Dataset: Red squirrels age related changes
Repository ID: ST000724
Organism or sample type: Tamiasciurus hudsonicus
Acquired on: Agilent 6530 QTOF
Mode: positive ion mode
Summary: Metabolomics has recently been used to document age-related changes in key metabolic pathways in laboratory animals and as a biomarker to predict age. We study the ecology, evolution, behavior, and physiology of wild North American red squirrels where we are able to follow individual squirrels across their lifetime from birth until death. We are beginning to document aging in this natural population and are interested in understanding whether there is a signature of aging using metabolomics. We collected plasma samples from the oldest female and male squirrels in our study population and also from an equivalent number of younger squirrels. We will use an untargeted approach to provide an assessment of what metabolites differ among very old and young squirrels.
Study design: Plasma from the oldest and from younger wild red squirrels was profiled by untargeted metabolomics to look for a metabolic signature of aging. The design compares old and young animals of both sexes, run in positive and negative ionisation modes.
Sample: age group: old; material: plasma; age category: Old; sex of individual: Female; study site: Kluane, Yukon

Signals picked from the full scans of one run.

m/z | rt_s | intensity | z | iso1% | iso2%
445.332 | 1202 | 1.1e4 | 1 | 35 | -
463.342 | 1202 | 9.9e3 | - | - | -
526.411 | 1202 | 4.3e3 | - | - | -
612.291 | 1202 | 4.2e3 | 1 | 46 | 26
352.228 | 1202 | 4.2e3 | - | - | -
484.360 | 1202 | 4.1e3 | - | - | -
252.128 | 1202 | 3.5e3 | - | - | -
299.121 | 1202 | 3.5e3 | - | - | -
624.314 | 1202 | 3.4e3 | - | - | -
743.514 | 1202 | 3.3e3 | 1 | 59 | -
512.395 | 1202 | 3.2e3 | - | - | -
598.325 | 1202 | 3.0e3 | 1 | 41 | -
744.006 | 1202 | 2.9e3 | 2 | 66 | -
351.217 | 1202 | 2.0e4 | - | - | -
349.237 | 1202 | 4.8e3 | - | - | -
346.260 | 1203 | 3.4e3 | - | - | -
281.174 | 1203 | 3.2e3 | - | - | -
435.238 | 1203 | 2.9e3 | - | - | -
405.228 | 1204 | 5.8e3 | 1 | 30 | -
330.262 | 1206 | 1.5e4 | - | - | -
372.312 | 1206 | 8.9e3 | 1 | 28 | -
331.259 | 1206 | 3.5e3 | - | - | -
556.293 | 1206 | 3.0e3 | - | - | -
534.320 | 1206 | 1.3e4 | 1 | 28 | -
155.109 | 1206 | 3.2e3 | - | - | -
554.223 | 1207 | 3.9e3 | - | - | -
538.254 | 1207 | 1.0e4 | 1 | 30 | -
553.219 | 1207 | 3.5e3 | - | - | -
522.287 | 1208 | 2.1e4 | 1 | 34 | 13
544.270 | 1208 | 5.1e3 | - | - | -
267.194 | 1208 | 4.6e3 | - | - | -
356.280 | 1208 | 4.0e3 | - | - | -
175.089 | 1208 | 1.2e4 | 2 | 21 | -
349.174 | 1208 | 7.0e3 | - | - | -
396.160 | 1208 | 3.3e3 | - | - | -
518.324 | 1209 | 3.0e3 | 1 | 52 | -
395.242 | 1210 | 9.2e3 | - | - | -
319.229 | 1210 | 3.7e3 | 1 | 27 | 36
432.333 | 1211 | 4.5e3 | 1 | 45 | -
129.055 | 1212 | 1.6e4 | 1 | 9 | -
147.066 | 1212 | 1.4e4 | 1 | 9 | -
421.257 | 1212 | 1.2e4 | - | - | -
259.191 | 1212 | 1.7e4 | 1 | 17 | -
399.182 | 1212 | 4.9e3 | 1 | 28 | -
221.154 | 1212 | 4.0e3 | - | - | -
249.185 | 1213 | 1.0e4 | 1 | 18 | -
591.386 | 1213 | 9.4e3 | 1 | 36 | -
366.235 | 1213 | 7.0e3 | - | - | -
365.139 | 1213 | 4.7e3 | - | - | -
349.234 | 1213 | 3.6e3 | - | - | -
211.133 | 1213 | 8.1e3 | 1 | 18 | -
611.355 | 1213 | 4.1e3 | - | - | -
301.142 | 1214 | 2.0e4 | 1 | 20 | -
279.167 | 1214 | 6.9e3 | - | - | -
149.022 | 1214 | 6.3e3 | - | - | -
313.231 | 1214 | 3.9e3 | - | - | -
195.602 | 1214 | 3.9e3 | - | - | -
406.174 | 1214 | 3.2e3 | - | - | -
359.221 | 1214 | 1.3e4 | 1 | 29 | -
241.182 | 1214 | 1.1e4 | 1 | 17 | -
277.216 | 1214 | 8.0e3 | - | - | -
357.277 | 1214 | 6.2e3 | - | - | -
355.190 | 1214 | 3.5e3 | - | - | -
351.197 | 1215 | 6.5e3 | - | - | -
195.138 | 1215 | 6.1e3 | - | - | -
309.240 | 1215 | 3.9e3 | - | - | -
155.107 | 1215 | 3.0e3 | - | - | -
358.290 | 1215 | 3.0e3 | - | - | -
295.227 | 1215 | 1.9e4 | 1 | 22 | -
227.167 | 1215 | 8.2e3 | - | - | -
176.097 | 1215 | 3.6e3 | - | - | -
371.222 | 1216 | 3.6e3 | - | - | -
536.335 | 1217 | 8.1e3 | 1 | 31 | -
345.238 | 1218 | 4.0e3 | - | - | -
310.237 | 1218 | 3.6e3 | - | - | -
357.211 | 1218 | 3.3e3 | - | - | -
267.194 | 1218 | 4.8e3 | - | - | -
126.979 | 1219 | 8.4e3 | - | - | -
140.993 | 1219 | 3.2e3 | - | - | -
552.330 | 1220 | 4.4e3 | 1 | 44 | 19
179.143 | 1221 | 1.1e4 | 1 | 15 | -
303.208 | 1221 | 1.6e4 | 1 | 20 | -
304.210 | 1221 | 4.2e3 | - | - | -
635.376 | 1221 | 4.1e3 | 1 | 41 | -
455.303 | 1222 | 4.2e3 | - | - | -
456.308 | 1222 | 3.2e3 | 1 | 31 | -
337.235 | 1224 | 1.3e4 | 1 | 20 | -
391.246 | 1224 | 1.0e4 | 1 | 31 | -
221.154 | 1224 | 6.3e3 | - | - | -
419.242 | 1224 | 6.0e3 | 1 | 25 | 40
409.220 | 1225 | 1.1e4 | 1 | 23 | -
373.237 | 1225 | 5.0e3 | - | - | -
140.990 | 1225 | 3.3e3 | - | - | -
379.246 | 1225 | 1.1e4 | 1 | 28 | -
367.241 | 1225 | 2.9e3 | 1 | 33 | -
266.209 | 1226 | 4.4e3 | - | - | -
244.227 | 1226 | 4.4e3 | 1 | 20 | -
374.285 | 1226 | 3.1e3 | - | - | -
389.231 | 1226 | 1.3e4 | 1 | 28 | -
307.227 | 1226 | 3.5e3 | - | - | -
538.348 | 1226 | 3.0e3 | 1 | 34 | -
360.272 | 1226 | 3.0e3 | - | - | -
243.137 | 1226 | 2.9e3 | - | - | -
333.230 | 1227 | 4.9e3 | - | - | -
325.237 | 1227 | 4.5e3 | 1 | 24 | -
347.222 | 1227 | 1.1e4 | 1 | 22 | -
291.195 | 1227 | 7.2e3 | 1 | 21 | -
478.320 | 1227 | 3.8e3 | 1 | 39 | -
343.229 | 1228 | 1.1e4 | 1 | 25 | -
317.212 | 1228 | 7.2e3 | - | - | -
167.013 | 1229 | 7.1e3 | - | - | -
428.211 | 1230 | 7.2e3 | 2 | 44 | -
425.203 | 1230 | 3.7e3 | 2 | 45 | -
833.428 | 1230 | 1.1e4 | 1 | 45 | 18
376.306 | 1230 | 3.7e3 | - | - | -
516.328 | 1230 | 2.9e3 | 1 | 44 | -
635.415 | 1231 | 4.6e3 | 1 | 50 | -
200.201 | 1231 | 8.7e3 | 1 | 17 | -
303.196 | 1232 | 1.0e4 | 1 | 21 | -
205.195 | 1232 | 9.8e3 | 1 | 19 | -
263.200 | 1232 | 7.9e3 | 1 | 21 | -
500.303 | 1232 | 3.3e3 | - | - | -
416.266 | 1232 | 4.4e3 | - | - | -
251.167 | 1232 | 4.2e3 | - | - | -
387.218 | 1232 | 3.7e3 | - | - | -
383.223 | 1233 | 7.3e3 | - | - | -
560.336 | 1235 | 4.0e3 | 1 | 37 | 19
347.248 | 1235 | 6.2e3 | - | - | -
140.994 | 1235 | 3.4e3 | - | - | -
373.252 | 1236 | 3.0e3 | - | - | -
277.207 | 1236 | 3.0e3 | - | - | -
691.403 | 1236 | 3.0e3 | 1 | 46 | 21
405.228 | 1236 | 3.9e3 | 1 | 22 | -
536.335 | 1237 | 1.2e4 | 1 | 28 | -
163.076 | 1237 | 4.7e3 | - | - | -
344.280 | 1238 | 9.6e3 | - | - | -
309.242 | 1238 | 7.4e3 | 1 | 27 | -
126.981 | 1238 | 7.9e3 | - | - | -
318.228 | 1238 | 3.3e3 | - | - | -
140.990 | 1240 | 3.8e3 | - | - | -
262.182 | 1240 | 3.3e3 | - | - | -
360.228 | 1241 | 8.9e3 | - | - | -
347.248 | 1241 | 5.2e3 | 1 | 32 | -
273.221 | 1241 | 3.0e3 | - | - | -
339.196 | 1241 | 1.2e4 | - | - | -
317.212 | 1242 | 1.9e4 | 1 | 28 | -
355.225 | 1242 | 5.2e3 | - | - | -
311.222 | 1242 | 1.3e4 | - | - | -
398.326 | 1242 | 1.3e4 | 1 | 24 | -
261.221 | 1242 | 4.3e3 | - | - | -
357.278 | 1242 | 3.4e3 | - | - | -
300.290 | 1243 | 4.9e3 | - | - | -
267.181 | 1243 | 3.3e3 | 1 | 17 | -
289.161 | 1244 | 8.0e3 | 1 | 15 | -
371.219 | 1245 | 4.8e3 | 1 | 25 | -
293.212 | 1246 | 1.7e4 | 1 | 22 | 10
345.241 | 1246 | 7.7e3 | 1 | 23 | -
328.249 | 1246 | 2.9e3 | - | - | -
538.349 | 1247 | 4.2e3 | - | - | -
332.235 | 1247 | 4.1e3 | - | - | -
381.262 | 1248 | 1.6e4 | 1 | 25 | 8
57.071 | 1248 | 4.3e3 | - | - | -
579.293 | 1248 | 4.0e3 | 1 | 35 | -
369.207 | 1248 | 3.7e3 | 1 | 27 | -
309.240 | 1248 | 3.5e3 | - | - | -
287.237 | 1249 | 7.7e3 | 1 | 28 | -
536.335 | 1249 | 7.4e3 | 1 | 35 | -
357.210 | 1249 | 5.2e3 | - | - | -
299.202 | 1249 | 5.5e3 | 1 | 29 | -
302.217 | 1250 | 4.6e3 | - | - | -
334.242 | 1251 | 4.5e3 | - | - | -
211.111 | 1251 | 3.3e3 | - | - | -
446.347 | 1252 | 9.7e3 | 1 | 36 | -
313.145 | 1253 | 1.2e4 | 1 | 22 | -
339.250 | 1253 | 9.8e3 | 1 | 24 | -
413.220 | 1253 | 5.5e3 | 1 | 26 | -
91.055 | 1253 | 3.4e3 | - | - | -
271.242 | 1253 | 5.1e3 | - | - | -
303.230 | 1255 | 5.5e3 | - | - | -
325.219 | 1255 | 3.8e3 | - | - | -
343.226 | 1256 | 3.6e3 | - | - | -
291.225 | 1256 | 5.8e3 | 1 | 23 | -
415.244 | 1256 | 3.0e3 | 1 | 33 | -
149.023 | 1257 | 1.3e4 | - | - | -
579.295 | 1257 | 7.2e3 | 1 | 35 | -
205.086 | 1258 | 1.7e4 | 1 | 13 | -
280.164 | 1258 | 5.3e3 | - | - | -
447.311 | 1258 | 7.8e3 | 1 | 30 | -
469.294 | 1258 | 4.5e3 | 1 | 32 | 20
140.994 | 1258 | 3.9e3 | - | - | -
289.176 | 1258 | 3.3e3 | - | - | -
333.222 | 1260 | 3.8e3 | - | - | -
330.337 | 1260 | 3.3e3 | 1 | 28 | -
265.179 | 1261 | 8.2e3 | 1 | 21 | -
337.178 | 1261 | 2.1e4 | 1 | 21 | -
337.230 | 1262 | 1.7e4 | 1 | 23 | -
405.252 | 1262 | 3.7e3 | 1 | 29 | -
323.209 | 1263 | 6.6e3 | - | - | -
515.371 | 1264 | 1.4e4 | 1 | 30 | 10
319.230 | 1264 | 1.2e4 | - | - | -
